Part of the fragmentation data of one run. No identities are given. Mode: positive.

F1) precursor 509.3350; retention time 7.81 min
120.9662 [528], 145.9980 [50], 164.0086 [720], 195.0033 [36], 346.3337 [987], 368.3156 [105], 448.2813 [24], 466.2926 [999], 509.3356 [139]

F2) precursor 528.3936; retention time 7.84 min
104.1071 [383], 184.0739 [999], 219.8308 [54], 283.7047 [50], 324.3919 [82], 339.1169 [57], 415.0128 [52], 510.3804 [90], 512.4386 [57], 528.3995 [374]

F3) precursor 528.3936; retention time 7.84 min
184.0029 [472], 506.3059 [122], 510.4062 [999], 511.4149 [550]

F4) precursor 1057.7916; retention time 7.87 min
104.1072 [502], 184.0739 [709], 258.1109 [24], 511.3901 [137], 529.4004 [999], 530.4038 [114]

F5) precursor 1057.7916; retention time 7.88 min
511.4075 [107], 528.5952 [43], 529.6569 [999], 543.4097 [42], 632.4963 [145]

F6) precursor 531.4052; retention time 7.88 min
104.1071 [452], 105.1104 [144], 106.1114 [20], 184.0738 [999], 185.0775 [360], 186.0782 [249], 348.3408 [21], 513.3962 [77], 531.4067 [192]

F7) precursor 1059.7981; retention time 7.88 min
104.1071 [695], 105.1103 [105], 184.0738 [999], 185.0774 [180], 186.0782 [50], 258.1100 [29], 511.3899 [65], 512.3934 [92], 513.3967 [52], 529.4003 [474], 530.4037 [662], 531.4065 [423]

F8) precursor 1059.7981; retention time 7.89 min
511.4394 [128], 512.4145 [150], 513.4283 [47], 529.4466 [848], 530.4238 [999], 531.4208 [330], 543.4323 [48], 544.4273 [70], 545.4296 [22], 632.5022 [189], 633.5206 [305], 634.5120 [100]

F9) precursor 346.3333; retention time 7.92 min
81.0189 [110], 83.0837 [72], 92.9957 [79], 98.1324 [69], 99.0656 [50], 102.1155 [38], 107.1388 [49], 115.1275 [61], 121.0655 [166], 124.1287 [52], 130.1510 [44], 135.0540 [275], 136.1758 [51], 139.1443 [37], 147.9418 [45], 149.1337 [125], 151.1958 [50], 153.0579 [54], 158.2056 [45], 163.1475 [108], 164.1664 [37], 167.2138 [50], 172.1962 [66], 178.0955 [59], 253.3065 [55], 254.2491 [592], 272.2839 [999], 328.3266 [134]

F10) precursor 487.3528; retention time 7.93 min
346.4462 [151], 347.3579 [999], 470.3164 [162]

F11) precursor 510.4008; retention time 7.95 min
255.1768 [30], 451.3434 [103], 452.3355 [999], 493.2803 [141]

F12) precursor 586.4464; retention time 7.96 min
184.0729 [55], 229.1366 [174], 255.1782 [69], 256.2776 [39], 270.8787 [61], 283.3226 [545], 297.2158 [37], 313.3647 [44], 329.2546 [58], 372.2164 [108], 403.4305 [171], 419.3703 [99], 445.8646 [54], 455.3162 [53], 483.1967 [53], 508.2859 [69], 526.7062 [77], 527.4879 [138], 528.5121 [999], 530.2983 [109], 535.3224 [42], 545.2718 [41], 556.7115 [62], 567.7332 [66], 568.4622 [203], 569.5020 [226], 575.2115 [91], 577.6570 [69]

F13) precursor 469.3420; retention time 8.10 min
98.9838 [23], 105.0702 [111], 106.0730 [25], 111.0801 [20], 121.1009 [44], 135.1168 [31], 155.0107 [933], 156.0173 [101], 157.0215 [23], 172.2082 [26], 180.0421 [52], 198.0530 [38], 254.2870 [87], 256.2360 [21], 271.2910 [21], 272.2973 [443], 286.3110 [29], 315.3395 [545], 346.3344 [89], 364.0842 [53], 365.0862 [62], 426.3020 [85], 469.3427 [999]

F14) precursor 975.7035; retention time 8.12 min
346.3254 [136], 347.2953 [154], 348.2917 [69], 469.2598 [119], 470.3497 [176], 471.3504 [156], 486.0519 [31], 487.3288 [897], 488.3169 [999], 489.3069 [759]

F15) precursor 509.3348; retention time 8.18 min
120.9661 [26], 145.9979 [22], 184.0738 [29], 195.0033 [20], 346.3335 [67], 448.2820 [125], 466.2925 [999]

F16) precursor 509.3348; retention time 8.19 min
448.3281 [921], 453.3655 [21], 465.5250 [23], 466.3712 [999], 491.3902 [125]

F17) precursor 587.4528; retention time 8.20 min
135.1725 [101], 263.2461 [55], 271.2243 [61], 290.2581 [88], 291.2305 [71], 297.3519 [70], 315.9185 [657], 370.8077 [73], 386.3940 [175], 418.3303 [144], 420.2969 [436], 446.2699 [91], 451.3841 [62], 464.4224 [122], 482.5626 [125], 486.4015 [81], 510.9906 [67], 513.1746 [75], 524.4814 [240], 526.5330 [429], 527.3313 [140], 529.4738 [999], 551.4527 [62], 556.4221 [116], 569.7260 [357], 570.5585 [301], 575.8744 [188], 576.5298 [104]

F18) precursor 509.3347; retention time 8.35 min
447.5151 [22], 448.3198 [999], 453.2997 [27], 466.2453 [981], 466.9117 [36], 491.2603 [163]

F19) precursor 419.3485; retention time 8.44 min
127.1044 [285], 149.1240 [97], 152.9718 [97], 247.3033 [92], 261.1490 [146], 274.8049 [287], 279.2787 [104], 287.3371 [183], 293.1714 [224], 295.1820 [129], 296.2229 [124], 315.2845 [99], 316.2798 [186], 341.2752 [140], 344.9992 [117], 354.3365 [253], 359.2631 [176], 363.2879 [226], 383.3567 [609], 384.3133 [83], 387.0411 [117], 388.4118 [240], 389.4331 [97], 391.1440 [105], 392.3462 [95], 400.6554 [311], 401.2942 [999], 402.3953 [141]

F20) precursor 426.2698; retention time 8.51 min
105.0276 [85], 106.0320 [64], 225.0817 [154], 226.1087 [318], 227.1167 [173], 301.1403 [130], 302.1675 [677], 303.1682 [999], 330.2040 [41], 331.2908 [88]

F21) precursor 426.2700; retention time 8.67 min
105.0699 [999], 106.0732 [705], 107.0766 [103], 226.1307 [32], 252.1459 [34], 253.1474 [27], 302.1601 [39], 303.1648 [52], 330.1922 [41], 331.1985 [72], 424.2471 [30]

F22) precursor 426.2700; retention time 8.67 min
105.0799 [90], 106.0408 [63], 225.1120 [173], 226.1228 [377], 227.1289 [212], 301.1653 [208], 302.1766 [822], 303.1657 [999], 330.1944 [70], 331.1931 [100]

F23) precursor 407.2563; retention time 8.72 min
95.1038 [25], 109.0376 [145], 113.0327 [26], 126.9121 [706], 164.9527 [999], 168.9502 [106], 183.0441 [313], 225.1621 [81], 281.3089 [105], 389.3321 [81], 392.1526 [59]

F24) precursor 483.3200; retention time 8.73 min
125.1137 [77], 139.0979 [35], 168.0368 [31], 171.1459 [543], 227.1636 [999], 239.2687 [34], 283.3097 [137], 284.1017 [49], 295.2823 [57], 316.3290 [79], 353.1498 [31], 369.2118 [125], 371.3627 [44], 376.3670 [94], 377.4537 [67], 413.4942 [31], 422.4028 [137], 423.2818 [187], 424.3586 [83], 425.0739 [148], 440.1351 [33], 441.2427 [47], 447.4786 [55], 455.0295 [34], 464.3303 [39], 465.4611 [321], 466.4456 [292], 474.8860 [135]

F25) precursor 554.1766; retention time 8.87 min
176.8966 [72], 239.2401 [97], 255.2610 [51], 295.1798 [51], 298.1782 [82], 339.3092 [102], 347.2057 [88], 383.1037 [117], 386.4621 [129], 387.4537 [320], 440.0797 [116], 448.3483 [48], 464.5147 [58], 483.4622 [74], 493.3927 [52], 494.3060 [141], 495.8270 [182], 496.5002 [562], 498.2699 [61], 509.4435 [71], 511.2578 [999], 511.9129 [160], 518.3479 [99], 536.1720 [464], 536.8473 [59], 537.5131 [484], 539.9628 [56], 545.4730 [62]

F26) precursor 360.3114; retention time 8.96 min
119.0316 [47], 155.0094 [44], 202.1566 [63], 216.0735 [49], 223.9244 [42], 228.2711 [49], 229.2141 [42], 240.2739 [72], 245.1635 [132], 257.1516 [56], 258.2378 [104], 277.0651 [48], 278.0633 [66], 286.2727 [121], 291.9653 [61], 300.0687 [200], 300.7585 [75], 304.0643 [55], 309.3607 [66], 312.0647 [42], 315.2672 [93], 318.2794 [61], 319.1650 [47], 324.2585 [58], 340.1882 [50], 342.1615 [402], 343.2774 [999], 351.0186 [69]

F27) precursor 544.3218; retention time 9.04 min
131.1717 [133], 187.2265 [219], 225.1875 [416], 303.0893 [130], 329.1206 [257], 391.0938 [999], 397.3585 [85], 401.2896 [111], 404.9128 [109], 408.9994 [123], 414.5045 [171], 416.3004 [279], 418.2822 [97], 425.4368 [89], 441.9224 [120], 451.1842 [340], 453.5317 [178], 458.9503 [208], 484.3861 [654], 485.2647 [243], 486.2086 [464], 487.1128 [208], 491.4894 [121], 492.3574 [279], 501.3099 [111], 507.2842 [134], 526.2997 [620], 527.3526 [656]

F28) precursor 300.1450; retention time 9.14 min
137.0984 [5], 144.0887 [5], 146.8322 [6], 229.0857 [6], 232.1738 [6], 261.9686 [6], 272.2955 [121], 274.2041 [5], 282.2793 [66], 283.2641 [21], 300.1451 [999]

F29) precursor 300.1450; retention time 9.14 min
258.2675 [45], 272.2819 [999], 272.9022 [39], 281.3134 [24], 282.3174 [519], 283.2483 [345]

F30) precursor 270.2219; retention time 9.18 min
110.0063 [5], 117.9980 [14], 158.1542 [8], 179.8097 [5], 185.8548 [5], 270.2223 [999]

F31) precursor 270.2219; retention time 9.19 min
59.0834 [64], 82.0719 [35], 86.0301 [23], 113.9802 [38], 156.0259 [52], 156.9273 [36], 165.9833 [30], 175.9388 [45], 177.0253 [106], 200.1790 [38], 208.2383 [21], 210.0018 [111], 210.9043 [46], 212.1084 [244], 214.1067 [39], 225.2811 [40], 226.0695 [87], 228.2065 [170], 228.9911 [22], 235.2891 [98], 237.1195 [20], 238.1708 [36], 242.2445 [63], 250.0679 [63], 251.7663 [54], 253.0082 [999]

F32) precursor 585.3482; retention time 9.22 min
123.0605 [249], 187.0954 [177], 200.9815 [197], 262.1423 [172], 288.7619 [170], 330.0992 [243], 347.0476 [344], 371.2311 [276], 372.2317 [259], 388.2303 [290], 433.2935 [281], 443.4066 [346], 448.9975 [538], 476.2282 [210], 486.3409 [176], 491.0920 [262], 493.6919 [250], 502.8302 [237], 523.4058 [300], 525.3338 [558], 526.6187 [470], 527.3374 [569], 529.4326 [183], 543.3572 [233], 559.5127 [541], 567.3076 [759], 568.4246 [999], 576.1795 [504]

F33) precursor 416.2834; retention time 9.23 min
116.0189 [65], 172.1476 [90], 173.1937 [156], 254.0590 [29], 255.1638 [999], 265.2258 [32], 283.2304 [861], 297.2098 [44], 322.7880 [23], 334.1478 [23], 356.2026 [277], 357.2979 [52], 358.0346 [52], 370.3634 [57], 379.2047 [21], 381.2519 [186], 387.2535 [21], 388.3430 [24], 389.2150 [24], 398.3251 [126], 399.1990 [517], 400.4551 [25], 407.7542 [40]

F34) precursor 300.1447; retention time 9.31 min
105.0508 [6], 123.1231 [5], 140.0813 [5], 175.1404 [6], 191.1475 [5], 270.2804 [25], 272.2934 [11], 274.0586 [6], 282.2795 [44], 300.1453 [999]

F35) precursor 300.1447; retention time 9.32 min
83.1087 [60], 109.0742 [58], 133.1478 [25], 135.1601 [22], 144.0883 [26], 148.1910 [61], 155.0432 [29], 162.8787 [22], 199.0240 [57], 203.1408 [31], 224.1714 [22], 234.0094 [37], 240.9343 [63], 253.0976 [27], 254.2271 [64], 257.9725 [94], 259.0045 [34], 264.2367 [121], 265.2012 [77], 268.2525 [29], 270.2699 [709], 272.2419 [309], 280.0106 [39], 282.2466 [999], 283.1979 [521]

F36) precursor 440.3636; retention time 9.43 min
99.1028 [301], 120.1176 [86], 184.1120 [76], 240.2092 [73], 241.0616 [80], 268.2181 [60], 273.2507 [69], 274.3130 [100], 275.3137 [134], 303.2200 [92], 308.3245 [121], 320.9421 [66], 334.4000 [238], 337.3556 [95], 357.2978 [62], 380.1476 [203], 381.2857 [702], 382.4478 [318], 384.2512 [253], 394.3012 [199], 399.9598 [108], 404.3422 [60], 405.2843 [170], 406.4087 [73], 412.3131 [222], 420.9760 [97], 423.4644 [999], 430.7669 [134]

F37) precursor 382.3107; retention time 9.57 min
123.1390 [161], 147.0941 [107], 162.1319 [188], 173.2100 [133], 201.1095 [224], 225.2843 [146], 246.2548 [192], 247.1900 [199], 267.2958 [120], 271.2614 [92], 284.1664 [195], 301.2668 [235], 310.2977 [180], 312.3879 [91], 322.2284 [598], 323.1370 [270], 323.7939 [204], 325.2922 [126], 327.1436 [412], 336.3642 [108], 337.3900 [175], 339.1938 [141], 340.2561 [219], 341.0136 [303], 347.0590 [219], 354.3950 [216], 364.3317 [999], 365.3083 [537]

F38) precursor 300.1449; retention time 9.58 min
95.0978 [26], 109.1475 [24], 139.0584 [68], 166.0826 [72], 168.2036 [39], 183.1037 [21], 191.2198 [34], 210.9387 [22], 225.2526 [48], 226.2182 [50], 240.2412 [85], 241.1364 [79], 242.0298 [34], 243.2854 [93], 244.2297 [102], 253.2893 [44], 255.2487 [40], 258.9903 [38], 264.3175 [57], 265.0217 [71], 270.2400 [52], 272.2490 [32], 282.3148 [999], 283.1467 [591]

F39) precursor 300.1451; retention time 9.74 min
90.0424 [37], 95.0589 [159], 97.0180 [84], 100.1113 [33], 123.1258 [55], 143.1859 [64], 144.1874 [36], 163.1729 [51], 175.7921 [52], 187.1928 [37], 199.1268 [60], 209.1956 [32], 223.2022 [22], 225.2091 [120], 226.1797 [75], 241.2056 [62], 243.2126 [189], 253.3040 [30], 254.9038 [42], 256.2034 [90], 258.1497 [86], 269.3195 [30], 272.3344 [214], 282.1646 [540], 283.2127 [999]

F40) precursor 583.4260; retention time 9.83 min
215.0474 [179], 253.8808 [111], 345.1869 [85], 369.2864 [198], 377.4247 [147], 386.0863 [193], 390.3474 [130], 447.5021 [131], 451.3188 [108], 462.5378 [137], 464.6700 [89], 468.8406 [296], 481.3385 [125], 482.7314 [159], 484.1398 [115], 495.2939 [338], 507.4078 [92], 509.3029 [202], 513.3201 [180], 517.3582 [181], 519.0714 [100], 523.2465 [196], 525.2928 [344], 526.2902 [280], 547.1521 [413], 553.0200 [287], 565.3101 [999], 566.5671 [311]

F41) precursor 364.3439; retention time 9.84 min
99.1240 [22], 103.0758 [38], 248.1048 [30], 252.1889 [30], 253.2195 [81], 254.2051 [192], 271.2570 [257], 272.2542 [999], 289.3368 [50], 290.2308 [616], 344.2343 [39], 345.3104 [164], 346.3206 [598], 347.3026 [114]

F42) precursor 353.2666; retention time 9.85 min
109.1014 [18], 123.1175 [24], 196.8791 [16], 210.1265 [22], 251.9852 [15], 277.7017 [18], 336.3252 [24], 353.2671 [999]

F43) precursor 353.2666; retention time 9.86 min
89.0792 [62], 111.1165 [62], 123.1015 [92], 137.0747 [75], 165.1454 [159], 172.1418 [67], 191.1424 [132], 195.0841 [72], 213.1588 [50], 216.9460 [63], 219.1663 [128], 220.1938 [52], 221.2469 [71], 237.1380 [53], 243.2067 [149], 247.2207 [111], 261.2400 [113], 269.1547 [108], 279.2080 [351], 293.2908 [210], 297.3164 [102], 308.1140 [87], 317.2825 [140], 323.3450 [85], 325.2927 [175], 333.0407 [50], 335.2247 [999], 336.2119 [393]

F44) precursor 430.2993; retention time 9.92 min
271.1744 [25], 295.1833 [28], 296.1377 [84], 342.0531 [50], 343.0135 [30], 344.2473 [38], 369.0547 [31], 370.1642 [210], 370.8435 [25], 389.3080 [30], 394.2881 [268], 395.2271 [999], 411.2965 [23], 412.4564 [88], 413.3365 [90], 415.1315 [25]

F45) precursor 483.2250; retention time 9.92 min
139.0580 [22], 186.8907 [23], 245.9337 [24], 259.8383 [24], 269.8039 [25], 295.1949 [774], 296.2104 [28], 313.1293 [28], 313.2057 [999], 327.6533 [28], 329.7109 [37], 331.2151 [100], 369.2318 [997], 381.6832 [24], 387.2408 [76], 437.7854 [25], 441.8392 [27]

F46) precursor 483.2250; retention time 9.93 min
295.1469 [143], 296.2330 [20], 313.3061 [24], 314.3252 [23], 369.1869 [999], 389.1627 [204], 465.2845 [32]

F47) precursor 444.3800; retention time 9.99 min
175.1177 [22], 189.0636 [31], 277.2042 [30], 278.2022 [62], 285.0915 [28], 287.1939 [28], 297.2537 [25], 300.3588 [22], 308.0480 [21], 323.2239 [41], 324.3782 [440], 325.3912 [167], 339.2620 [24], 345.3212 [26], 370.3322 [234], 384.2269 [135], 385.3468 [73], 386.2917 [999], 386.9266 [66], 398.4764 [23], 400.2793 [37], 403.2527 [111], 407.4258 [25], 408.2258 [39], 426.3790 [49], 427.3030 [215]

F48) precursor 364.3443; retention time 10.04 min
253.2653 [67], 254.2747 [197], 270.2846 [31], 271.2859 [256], 272.2595 [999], 289.3084 [71], 290.2580 [679], 344.3257 [20], 345.3325 [180], 346.2974 [523]

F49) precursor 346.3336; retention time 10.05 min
96.0823 [25], 97.0851 [34], 99.1324 [21], 111.1374 [26], 121.0791 [58], 129.1472 [22], 135.0708 [67], 136.0803 [23], 149.0890 [34], 158.1540 [26], 252.3084 [29], 253.2777 [113], 254.3044 [343], 270.2833 [34], 271.2886 [271], 272.3029 [999], 290.3015 [175], 328.3491 [54]

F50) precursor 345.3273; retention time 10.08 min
98.1045 [21], 109.0959 [20], 110.1439 [22], 111.1344 [21], 121.0688 [42], 123.1441 [20], 135.0858 [45], 149.1729 [34], 150.1054 [24], 252.2563 [89], 253.2328 [268], 270.2839 [201], 271.2541 [999], 289.2605 [195], 327.3029 [59]

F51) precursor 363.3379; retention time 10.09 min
99.0926 [45], 149.0207 [29], 247.0775 [73], 252.2669 [58], 253.2455 [198], 269.2721 [22], 270.2567 [224], 271.2494 [999], 288.1862 [51], 289.2348 [628], 344.3129 [160], 345.3037 [589]

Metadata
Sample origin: Homo sapiens
Acquired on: LTQ Orbitrap Velos
Study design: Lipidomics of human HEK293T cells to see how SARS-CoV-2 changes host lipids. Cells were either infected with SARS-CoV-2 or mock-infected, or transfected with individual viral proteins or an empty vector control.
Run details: treatment: SARS-CoV-2 infection (USA-WA1/2020); material: cells; strain: HEK293T-ACE2
Title: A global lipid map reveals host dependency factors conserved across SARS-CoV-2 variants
